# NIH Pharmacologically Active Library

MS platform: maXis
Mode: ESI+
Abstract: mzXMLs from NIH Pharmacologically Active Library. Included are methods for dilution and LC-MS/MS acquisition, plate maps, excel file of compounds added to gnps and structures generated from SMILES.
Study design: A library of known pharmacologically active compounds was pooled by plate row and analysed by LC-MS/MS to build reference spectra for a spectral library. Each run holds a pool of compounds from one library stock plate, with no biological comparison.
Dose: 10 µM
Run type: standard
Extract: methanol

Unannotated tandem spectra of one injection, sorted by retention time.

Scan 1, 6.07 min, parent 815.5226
BEGIN PEAKS
155.0568,8
199.0949,11
240.9114,10
259.1234,12
287.1391,9
301.1435,10
305.8904,10
306.1237,12
371.1598,11
388.2369,11
394.3472,10
440.6744,9
442.9754,11
445.2697,10
451.8116,8
455.8268,8
463.8034,8
564.7386,9
564.7859,8
657.2863,9
676.5345,12
686.4349,15
703.8273,15
711.7540,10
718.7162,11
726.4309,10
730.4167,9
815.5154,100
END PEAKS

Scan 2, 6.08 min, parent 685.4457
BEGIN PEAKS
107.9652,10
129.9942,7
133.0620,7
163.9517,9
184.1052,7
215.0971,8
229.9246,9
274.1432,8
288.8955,8
311.2886,7
312.2058,7
331.0466,8
331.1625,8
360.4088,8
371.1773,7
414.1581,9
424.8997,7
435.8204,8
436.0780,7
448.8424,8
504.1561,8
553.3177,7
621.1251,7
650.4106,8
678.1661,10
682.4801,7
683.4268,50
685.4360,100
END PEAKS

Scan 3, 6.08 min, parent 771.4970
BEGIN PEAKS
135.0437,75
159.0274,68
184.1079,85
185.1789,60
188.0200,62
214.1174,58
240.8280,66
250.1799,62
259.1715,62
289.9858,55
303.1501,58
305.1668,58
382.1900,75
391.2073,60
421.2072,49
435.2264,57
441.7781,71
478.2214,86
489.0500,83
498.8344,58
529.9598,57
555.4500,85
606.6422,65
618.1822,49
685.0406,55
685.4575,57
686.3661,100
699.3673,55
END PEAKS

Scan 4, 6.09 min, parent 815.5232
BEGIN PEAKS
164.9241,75
169.0339,56
243.1252,82
301.1331,67
303.1605,74
373.1509,70
390.8610,65
392.2946,61
408.9012,54
443.9435,61
463.2592,75
464.8112,63
523.2777,70
537.4129,67
538.3885,61
567.3051,84
599.0433,63
658.2101,68
662.3117,58
673.7109,56
685.6399,58
686.5052,97
699.0568,61
704.7199,56
730.1531,100
730.4113,70
745.2839,58
755.3915,84
END PEAKS

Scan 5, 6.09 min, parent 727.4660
BEGIN PEAKS
169.0831,11
171.0661,11
226.9585,10
271.1584,13
303.1397,11
336.1139,11
360.2728,10
375.1991,10
397.2416,12
429.0782,13
463.2418,10
504.1115,11
552.3304,14
563.1127,10
601.2179,11
605.8385,9
642.3701,10
655.3671,9
670.7592,10
671.2696,9
681.7160,11
684.2439,9
685.4314,59
685.5305,9
686.4343,38
687.4551,9
707.7454,9
727.4597,100
END PEAKS

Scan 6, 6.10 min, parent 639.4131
BEGIN PEAKS
111.0434,19
126.1182,22
141.0509,16
172.1821,19
216.0819,20
237.8904,18
243.1208,22
286.1012,22
286.8761,23
289.9519,17
301.1331,22
303.1466,17
387.2023,17
387.9742,21
395.4823,27
415.1145,20
454.6718,19
490.1906,22
502.6602,17
513.2643,17
553.2803,16
555.2952,21
567.3098,27
574.9630,18
586.3051,21
608.3542,18
636.4415,23
639.4051,100
END PEAKS

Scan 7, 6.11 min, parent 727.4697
BEGIN PEAKS
130.8467,17
142.0550,20
186.0904,15
188.0629,16
199.0939,32
200.1101,18
215.0913,15
218.0820,14
258.1441,14
354.1715,16
359.2009,14
389.2103,13
391.2627,18
399.9877,15
412.2325,14
449.2645,17
564.3559,13
574.0903,17
601.1060,14
601.3256,21
602.1801,16
638.3614,15
641.3551,27
649.9594,15
653.0176,15
685.4330,100
686.0625,14
686.4412,74
END PEAKS

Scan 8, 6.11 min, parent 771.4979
BEGIN PEAKS
155.0668,77
171.0542,82
173.8472,60
262.0924,79
284.8907,96
317.0851,82
323.1136,81
335.9974,100
377.1410,95
391.1761,84
419.2094,79
423.2359,63
454.1714,77
455.7761,81
489.7944,61
501.8754,68
502.1519,60
507.2850,61
523.9658,65
533.8802,63
550.6714,91
562.4190,70
577.7777,63
608.0994,63
686.3962,61
718.3965,88
759.0779,81
769.9852,81
END PEAKS

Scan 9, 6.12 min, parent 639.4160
BEGIN PEAKS
127.0408,56
128.0433,39
133.0896,36
183.0940,44
211.1919,44
214.1234,38
246.1106,53
247.1702,44
268.9744,39
277.0940,40
279.0588,35
294.8768,44
301.1419,35
312.8429,40
351.7075,38
359.2122,38
361.1943,100
362.2894,40
364.3076,40
391.8219,46
400.3340,34
420.2236,43
501.1222,42
509.0752,38
537.8055,40
553.2874,52
618.6528,44
628.8827,35
END PEAKS

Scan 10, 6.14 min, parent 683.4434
BEGIN PEAKS
135.0044,52
171.0667,64
183.1020,82
187.1232,50
200.1015,51
201.0797,50
215.0896,60
232.0814,53
243.1213,55
287.1374,58
301.1461,88
302.1494,55
303.1258,56
307.0925,90
307.1239,61
332.1665,50
398.1068,53
439.1935,85
479.4060,50
495.2664,60
496.2524,83
497.2628,57
557.2855,56
597.3210,58
597.6119,64
598.3250,100
611.7559,58
644.0862,66
END PEAKS

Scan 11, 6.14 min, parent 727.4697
BEGIN PEAKS
155.0692,11
172.0698,10
186.0928,16
199.0892,11
200.0931,13
213.1112,12
248.2633,12
305.3685,11
319.6808,12
326.9096,13
331.2204,11
338.1201,11
374.8098,11
379.2308,13
410.8272,11
439.1966,15
460.8334,14
521.3309,12
527.2278,16
590.5730,13
596.6003,19
601.3252,11
627.4705,13
685.4340,100
685.6450,13
686.4349,56
692.3634,14
725.3691,11
END PEAKS

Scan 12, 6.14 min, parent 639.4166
BEGIN PEAKS
125.0587,6
145.0572,6
156.0795,6
165.1951,6
171.0647,9
177.0263,5
184.1025,6
199.0963,8
200.1015,6
227.1235,5
243.1139,6
243.1195,6
261.0557,6
271.1445,5
276.1107,5
301.1441,6
304.7844,5
318.1277,5
347.1719,5
356.9635,6
361.1914,9
420.9866,5
424.4731,5
491.8223,6
513.2741,6
553.2917,17
581.3159,5
639.4077,100
END PEAKS

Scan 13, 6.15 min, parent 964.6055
BEGIN PEAKS
83.9845,6
202.0998,9
239.9793,6
299.1092,6
300.3496,8
301.1442,28
304.3051,6
315.9800,6
343.1821,8
390.8570,9
498.0923,5
501.9375,6
558.8653,7
622.8624,9
640.7367,6
663.1878,6
684.3219,5
685.4303,100
685.6919,5
686.4357,54
687.2961,10
687.4403,14
715.8110,7
724.9243,5
753.1777,7
794.6281,6
811.0384,5
921.9750,6
END PEAKS

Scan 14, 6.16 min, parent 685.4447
BEGIN PEAKS
133.0734,7
142.0572,8
156.0819,6
171.0616,5
183.0965,8
199.1060,5
200.0057,8
200.1014,9
216.0964,6
233.1133,9
243.1238,8
259.1232,6
302.1319,6
322.1515,5
331.1840,5
346.1526,7
378.2854,5
419.1833,6
419.2248,5
439.2630,6
487.1017,6
504.2585,6
565.8976,5
597.3358,11
644.0858,7
683.3482,5
683.4323,100
683.5303,15
END PEAKS

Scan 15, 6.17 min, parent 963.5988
BEGIN PEAKS
196.2322,12
246.0697,9
269.0164,9
301.1407,27
303.1360,10
304.2424,13
304.2938,10
374.8673,10
379.1646,10
423.7883,10
437.1631,13
454.2513,9
461.9361,10
482.1244,11
503.9055,10
526.8437,10
551.3434,10
595.4095,13
605.9311,9
644.6971,11
674.6406,11
685.4318,100
686.2910,10
686.4362,34
687.4407,32
721.7281,11
755.3198,10
859.9614,9
END PEAKS

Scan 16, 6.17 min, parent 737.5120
BEGIN PEAKS
107.9692,78
119.0866,73
163.0812,73
234.1964,65
267.0711,58
271.0081,67
316.1886,67
354.1336,55
369.1476,78
379.0871,60
408.8163,69
409.9197,71
532.1884,69
551.4135,64
619.1966,71
633.9380,58
646.2495,71
653.4490,60
661.4561,91
663.4437,58
677.3832,64
695.4300,75
697.5363,100
716.7374,82
717.8301,75
735.4218,62
735.4595,100
735.7199,62
END PEAKS

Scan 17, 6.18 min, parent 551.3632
BEGIN PEAKS
111.0392,42
148.1078,37
156.0772,88
162.9365,38
167.9695,38
171.0687,37
185.0842,39
201.0712,40
215.0989,81
218.0730,39
227.1265,61
234.1235,44
243.1221,46
247.2108,39
260.9175,46
275.1987,41
276.9581,38
287.1506,39
371.1582,43
378.8860,38
420.8070,38
425.2103,54
431.1503,55
450.2520,41
465.2501,100
466.2632,58
471.9789,45
507.8005,38
END PEAKS

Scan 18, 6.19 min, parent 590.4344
BEGIN PEAKS
127.0335,81
127.1530,58
133.0850,78
134.0879,61
136.0843,85
139.1076,83
159.1982,56
168.0675,54
177.1217,80
209.1634,56
226.9526,76
247.2068,69
259.1107,66
285.0822,85
291.2359,61
295.9953,71
303.1363,63
319.9230,100
331.1734,59
349.8770,63
368.8382,69
375.8934,71
376.8394,54
408.7523,73
465.2834,69
509.2476,59
509.2751,56
545.3969,80
END PEAKS

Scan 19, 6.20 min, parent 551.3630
BEGIN PEAKS
111.0389,23
127.0358,39
142.0584,16
156.0732,52
160.0481,16
167.0344,17
171.0677,19
184.1025,16
186.0792,31
188.0662,17
192.9175,16
199.0913,71
215.0884,50
227.1276,15
229.1105,17
243.1228,23
244.1308,36
286.1551,16
287.1477,65
303.1479,19
331.1724,28
354.1076,20
386.6738,16
419.6931,16
423.9197,18
465.2453,100
466.2637,20
541.8004,17
END PEAKS

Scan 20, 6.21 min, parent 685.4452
BEGIN PEAKS
129.9852,5
133.0803,8
154.8363,7
155.0617,5
170.0861,8
171.0661,6
174.9668,7
230.1087,5
236.0459,5
245.0998,7
280.2568,5
285.1224,6
292.8908,8
340.0295,6
373.3316,6
384.1574,5
388.2698,9
392.3222,7
410.8232,5
417.8074,5
423.0064,7
440.7329,5
507.0337,7
547.7419,5
598.7657,5
683.3787,5
683.4313,22
685.4357,100
END PEAKS

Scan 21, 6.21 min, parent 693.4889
BEGIN PEAKS
121.0626,61
186.0303,68
217.0895,80
226.0898,58
235.8289,71
260.3102,71
294.9450,63
301.1355,100
302.1425,66
303.9233,69
381.3422,69
382.0188,56
394.9244,63
403.8979,56
452.7979,97
455.0538,71
465.3563,58
483.1698,78
494.1114,83
508.0785,71
526.2732,61
539.2601,78
559.9104,86
605.4368,63
622.3856,66
653.5869,61
671.4810,81
678.7986,66
END PEAKS

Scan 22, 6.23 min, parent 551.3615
BEGIN PEAKS
77.0007,6
117.9621,6
155.0742,7
166.9984,8
188.0555,7
200.1016,6
229.0924,6
251.8575,6
259.1075,6
259.8192,6
271.1460,11
287.1425,5
292.8875,6
301.1470,8
303.1363,5
307.1693,6
331.1570,6
332.0070,7
348.9878,6
354.3325,6
398.8141,6
411.2267,6
425.2072,6
428.9298,8
465.2476,10
509.5826,6
520.9130,8
551.3540,100
END PEAKS

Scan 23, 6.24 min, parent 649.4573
BEGIN PEAKS
145.9696,12
274.0443,11
301.1436,11
301.2126,10
303.1467,9
305.2538,13
315.1846,10
326.1544,14
351.8268,10
354.0852,12
364.3264,10
375.2608,16
387.1397,12
394.1615,9
414.0285,11
427.8917,17
472.2426,9
486.2328,12
505.8289,11
513.2328,12
555.4735,12
579.5249,10
623.9608,10
631.0554,10
643.0311,12
647.3536,9
647.4903,13
649.4550,100
END PEAKS

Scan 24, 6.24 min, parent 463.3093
BEGIN PEAKS
98.0340,8
127.0430,8
133.0689,13
140.9210,7
141.0533,7
156.8887,8
157.0483,7
160.8599,8
169.9512,8
172.0701,7
179.0393,8
188.0664,12
189.1707,8
201.0712,7
215.0948,7
218.0701,6
240.9670,7
243.0011,6
243.1159,6
285.0183,7
287.9862,7
315.1846,10
329.6684,8
337.1677,9
344.9468,6
345.8901,7
377.1961,8
463.3029,100
END PEAKS

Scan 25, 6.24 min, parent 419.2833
BEGIN PEAKS
99.9867,65
123.1078,67
155.0692,64
165.1287,100
166.0686,58
222.9139,67
236.9979,73
250.8604,58
266.8242,65
277.8630,76
287.9795,67
289.1459,76
292.9624,78
293.1055,65
303.1779,84
317.1523,65
325.0052,56
333.1728,84
352.6710,69
363.1458,76
372.3056,60
377.1678,67
378.1774,64
401.2902,64
403.1942,62
404.4021,85
408.9133,96
417.2503,65
END PEAKS

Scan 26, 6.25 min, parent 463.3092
BEGIN PEAKS
116.1040,68
127.0374,76
149.0954,83
155.0742,100
156.0721,71
163.0255,63
193.0780,85
207.2107,61
223.0596,69
237.0317,61
266.0121,61
287.7702,69
289.1359,59
290.0503,56
312.8851,86
337.1551,97
364.2429,95
377.1980,97
379.3279,69
382.8987,86
385.2819,58
389.6895,69
419.1727,66
431.2414,63
436.1530,75
445.3413,59
445.3875,63
458.8661,56
END PEAKS

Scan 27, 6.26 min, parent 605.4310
BEGIN PEAKS
106.0648,76
107.9673,57
133.0689,84
170.9048,67
184.9786,100
185.0761,64
194.9520,60
278.1220,62
286.0240,41
293.8864,55
315.1870,53
315.2200,88
323.1064,45
371.1583,78
374.4093,62
388.2802,78
399.8563,62
403.2263,74
409.1671,53
435.2848,55
437.2335,76
458.4697,67
491.0770,53
500.3472,48
533.2457,64
543.3630,71
601.1401,43
603.0350,62
END PEAKS

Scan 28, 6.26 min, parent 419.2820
BEGIN PEAKS
45.9283,77
84.0849,49
144.9974,47
164.9549,63
191.1469,73
193.8226,63
209.9471,38
224.0059,51
233.1531,37
236.1623,51
273.2575,78
278.8327,63
280.1870,64
286.2159,42
292.1863,51
293.0034,51
293.1315,100
294.1509,67
300.9296,62
301.9662,52
315.1917,42
333.1686,52
334.1575,38
335.1915,41
341.1280,56
342.0255,48
347.1870,45
417.2992,42
END PEAKS

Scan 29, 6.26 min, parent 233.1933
BEGIN PEAKS
56.0415,24
56.9420,20
56.9841,12
105.0702,26
107.0819,23
117.0754,32
123.0791,13
129.0701,22
133.0620,27
143.0840,23
161.0898,27
174.1701,6
187.1144,21
195.0687,21
196.8156,23
198.9771,25
200.9669,20
217.1587,100
END PEAKS

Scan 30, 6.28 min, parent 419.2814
BEGIN PEAKS
51.8970,12
69.8784,19
109.0973,12
133.0826,13
133.1171,4
138.9761,16
155.0617,11
184.0269,16
201.8650,9
229.1767,14
260.8692,10
264.8544,9
265.0423,10
269.1701,11
271.0673,14
275.8561,13
278.0720,9
293.1304,16
298.2939,10
327.8783,15
333.1757,11
354.1451,9
361.1648,10
372.2939,11
374.8290,12
415.0942,9
417.1770,7
419.2778,100
END PEAKS

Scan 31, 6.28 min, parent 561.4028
BEGIN PEAKS
105.0342,10
220.8800,11
225.0854,17
229.0472,9
229.2249,9
288.1584,18
296.7696,14
309.2062,11
333.0885,12
334.8744,9
334.9290,20
335.9643,13
344.8174,14
357.7687,12
371.1696,10
377.3030,13
385.9735,11
393.2254,10
401.1545,16
430.1176,18
465.7427,10
512.3898,18
532.7215,12
538.2944,11
543.5204,14
558.3431,10
559.4160,12
561.3947,100
END PEAKS

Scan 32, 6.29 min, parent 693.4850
BEGIN PEAKS
167.0987,86
237.8934,44
242.0433,76
242.8801,39
269.9510,64
301.1419,71
315.2339,86
320.8028,100
347.2090,46
350.3871,54
378.8200,61
390.2749,61
413.2656,81
444.2328,63
457.8048,39
490.7812,39
525.5657,73
529.2589,92
546.3965,53
569.0176,44
577.5955,68
579.1942,54
595.0457,47
622.0877,49
636.4113,61
676.2911,64
679.3795,71
691.3896,51
END PEAKS

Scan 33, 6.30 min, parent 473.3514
BEGIN PEAKS
99.0813,5
123.0769,7
165.1466,5
184.1647,4
186.0983,6
187.0607,6
190.9873,6
209.1433,5
234.8245,4
257.1569,6
290.8576,5
296.1221,4
301.1298,4
305.1391,4
305.1634,5
317.1665,4
321.9232,4
350.1787,4
351.0768,5
359.8423,6
380.4489,5
394.9522,4
399.8005,5
407.9440,5
435.2681,5
446.1480,4
467.8629,4
473.3453,100
END PEAKS

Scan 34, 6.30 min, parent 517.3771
BEGIN PEAKS
57.0277,12
114.9445,15
117.0947,17
134.9998,14
180.1382,12
204.1337,8
232.9586,14
236.9061,12
250.1800,11
263.9289,10
319.0905,16
342.1028,8
344.8138,8
351.2894,15
353.1085,11
362.1226,10
371.1583,13
394.7900,11
409.2435,12
429.8200,12
438.2879,9
439.7642,13
468.0007,11
468.1557,8
484.2993,14
493.1034,10
514.4962,12
517.3724,100
END PEAKS

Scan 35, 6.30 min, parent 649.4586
BEGIN PEAKS
128.9593,5
156.1990,5
231.1153,7
259.0018,8
288.1518,8
299.9877,7
301.1401,5
319.8269,5
337.0890,5
371.1659,5
410.8354,5
420.6724,5
450.2225,7
455.0751,5
459.8386,8
507.1728,6
543.4557,6
555.1359,6
556.0226,6
565.2260,10
569.1888,7
603.3966,5
603.4357,7
617.0052,9
633.8334,5
643.4805,7
643.8542,7
649.4496,100
END PEAKS

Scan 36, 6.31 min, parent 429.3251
BEGIN PEAKS
92.0508,50
132.0743,57
158.9647,58
162.1296,64
184.8433,51
184.9028,77
187.9137,54
193.8974,69
198.9574,50
201.7775,50
239.0953,53
256.2035,46
261.1234,49
269.0233,46
275.9818,42
284.0212,53
310.1766,47
311.2922,100
312.2130,39
312.2798,47
324.2629,47
351.1365,62
357.7764,51
360.2616,58
380.9693,46
414.9484,61
424.9983,45
426.7809,59
END PEAKS

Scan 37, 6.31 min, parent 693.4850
BEGIN PEAKS
122.0215,60
178.9355,59
213.0500,56
219.0293,65
231.0790,62
240.1521,54
255.2041,75
261.2070,87
271.1494,70
275.1757,60
293.1669,62
301.1401,62
305.0313,49
334.8636,100
335.1915,75
341.2419,51
362.8880,60
395.0432,90
422.3273,62
439.1884,60
453.1369,57
497.2888,60
540.0277,70
607.9814,59
620.8872,67
630.0459,56
676.2189,59
683.3021,54
END PEAKS

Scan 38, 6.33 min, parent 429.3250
BEGIN PEAKS
45.0090,100
123.1166,96
155.0073,82
194.9242,80
198.8928,71
205.8949,96
237.1451,69
246.0075,78
248.1568,88
262.1439,61
265.0392,78
274.9875,76
285.0251,76
288.1485,71
291.0987,78
295.1844,86
297.9951,73
302.8350,61
309.1504,96
310.1661,100
310.9061,65
312.2904,65
312.8006,59
317.0212,57
340.1545,63
363.7758,57
417.4944,84
426.3493,63
END PEAKS

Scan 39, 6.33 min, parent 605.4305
BEGIN PEAKS
168.1243,61
171.1000,75
271.1592,88
279.8906,55
287.1594,100
290.7015,60
293.1680,51
307.0473,85
331.1916,61
333.1432,55
336.1794,49
351.2858,61
370.9206,52
371.1583,42
377.9724,48
392.1253,78
398.1110,54
399.9717,43
407.8355,69
425.7988,69
466.3058,45
492.8030,55
537.2839,43
564.6868,49
572.1652,54
575.1111,60
580.6804,54
603.4554,69
END PEAKS

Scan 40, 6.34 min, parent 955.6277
BEGIN PEAKS
293.1694,11
294.1769,9
295.1771,4
387.1320,5
462.5228,5
467.2045,5
482.4397,5
549.2850,4
645.2590,4
676.3536,4
685.4343,100
686.4387,28
687.4343,17
688.4327,4
688.4470,5
END PEAKS

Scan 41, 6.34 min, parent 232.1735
BEGIN PEAKS
63.9010,26
92.9659,25
103.8545,21
105.0526,19
128.0613,22
129.0701,17
133.1103,32
134.0939,26
138.0696,23
148.0522,19
149.1245,23
151.9646,27
156.0945,14
157.1028,20
159.1078,17
162.0879,27
176.1113,52
178.0288,19
179.1059,23
184.1136,26
193.0752,23
196.9161,17
200.1129,20
201.1170,34
202.1164,23
216.1360,83
217.1454,100
232.1704,59
END PEAKS

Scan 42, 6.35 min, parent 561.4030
BEGIN PEAKS
109.1036,6
113.9651,8
147.1237,8
151.9450,7
184.1513,7
189.8860,6
207.9276,7
281.0506,5
288.1282,6
289.1596,7
298.0913,9
309.1819,7
311.0992,7
319.2115,6
325.2063,6
325.3068,6
339.1422,6
392.8075,6
410.0331,7
431.7582,6
434.9153,8
469.1253,7
479.3758,8
520.2411,6
523.7334,8
540.4859,7
541.1524,9
561.3962,100
END PEAKS

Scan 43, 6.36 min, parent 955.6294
BEGIN PEAKS
226.9497,11
232.7886,8
291.2448,8
292.9183,7
293.1740,25
293.8592,10
297.1231,10
297.2397,10
333.8629,9
440.2444,9
450.2648,8
491.2799,8
539.4129,9
572.0558,8
665.8922,11
679.9144,11
684.9681,9
685.4320,100
685.6454,11
685.9686,10
686.4338,28
687.4422,12
687.5488,10
688.4695,16
693.7314,9
709.0065,11
726.4581,8
735.5847,10
END PEAKS

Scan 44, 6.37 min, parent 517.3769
BEGIN PEAKS
105.0445,5
167.0526,4
171.8794,4
172.0934,5
191.0892,4
230.1361,3
235.0290,3
250.1802,4
274.0808,5
277.7007,3
278.9559,3
291.2007,5
318.2061,3
319.6848,4
321.9342,3
331.1918,4
345.7054,5
358.3378,6
365.1896,4
379.0026,4
383.1443,3
401.9327,3
404.2103,5
414.2962,3
422.8308,4
422.8963,3
511.5168,4
517.3702,100
END PEAKS

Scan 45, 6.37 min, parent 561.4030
BEGIN PEAKS
130.0670,23
189.0012,15
224.1222,14
224.8916,5
224.9423,14
295.1983,7
318.8633,14
331.2172,13
346.2495,22
358.1682,17
359.1935,14
384.7120,6
389.2419,14
416.2633,18
417.8607,13
419.9382,12
422.0004,4
433.1740,15
440.6540,18
443.7846,16
448.1812,19
463.3410,14
475.0890,11
494.1916,10
558.8613,16
561.3949,100
END PEAKS

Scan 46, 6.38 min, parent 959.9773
BEGIN PEAKS
123.9463,13
202.8845,12
270.9824,11
293.1808,13
295.8244,14
297.2409,55
298.2437,26
298.2736,12
301.1356,11
366.9184,13
383.1559,13
441.2516,12
469.2591,11
507.7874,11
514.3340,11
566.1638,11
633.8740,13
639.0910,11
657.3277,16
685.4360,100
686.4448,38
687.4099,23
698.2263,12
736.8912,14
752.1138,12
913.5949,11
918.9749,11
957.9826,19
END PEAKS

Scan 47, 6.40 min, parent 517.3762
BEGIN PEAKS
105.0140,13
109.1058,13
132.1043,11
143.0199,13
176.1010,7
195.0607,10
195.9540,12
198.9240,15
200.9305,9
253.1424,12
267.1824,9
279.1523,11
283.0096,10
308.1892,8
309.2033,13
312.7623,16
322.8279,16
342.2616,9
370.3540,7
412.7909,15
422.2175,9
446.7458,11
470.1956,8
474.2828,6
492.2780,13
507.7385,8
513.3509,7
517.3693,100
END PEAKS

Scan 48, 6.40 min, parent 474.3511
BEGIN PEAKS
48.8964,11
130.9265,14
151.9697,8
160.9460,11
171.0091,14
176.1564,9
201.1139,10
220.9721,12
233.1777,8
240.8871,8
250.9806,8
300.1329,9
321.2135,10
336.2641,13
356.0247,13
371.2317,12
375.3115,9
388.6927,11
391.8342,12
392.1889,8
412.2492,12
423.1914,13
429.2933,9
437.2101,8
448.2953,11
455.2159,12
471.2449,12
474.3494,100
END PEAKS

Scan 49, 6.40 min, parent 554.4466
BEGIN PEAKS
95.0792,25
102.0903,53
115.0386,23
123.1172,26
133.0484,34
183.0081,32
216.9228,24
269.8666,32
283.2597,71
288.8452,22
311.0575,20
314.1824,26
314.9025,22
316.1505,20
323.1104,42
333.2018,24
336.0890,27
340.3215,100
341.3231,23
342.9468,22
343.3339,36
349.1929,22
352.9632,20
367.3455,28
388.2572,23
440.9719,22
498.2487,27
551.3495,22
END PEAKS

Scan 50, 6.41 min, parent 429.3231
BEGIN PEAKS
56.9721,5
106.9647,6
123.1168,7
145.0167,6
147.1191,9
176.1696,9
185.1197,6
186.9112,8
214.0683,7
233.0865,6
242.9115,5
267.8106,6
282.1531,5
292.0031,6
299.7710,5
311.3033,7
339.1609,5
343.2712,5
354.1270,6
363.2109,7
365.8291,5
366.1413,8
368.3574,5
368.7547,10
369.9596,6
403.2389,7
414.7098,7
429.3175,100
END PEAKS

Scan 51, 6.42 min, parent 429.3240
BEGIN PEAKS
123.1145,8
139.1476,6
139.8858,5
149.0177,4
178.9782,6
204.0713,6
213.1227,6
214.1588,5
235.8933,4
252.1389,6
256.8827,6
265.8240,5
281.1909,4
315.1566,6
322.0949,6
325.8780,6
328.1959,5
329.1918,4
330.9093,6
347.8921,3
356.1859,5
357.3814,4
391.4085,7
393.2614,7
398.2820,4
408.1895,7
427.8097,4
429.3194,100
END PEAKS
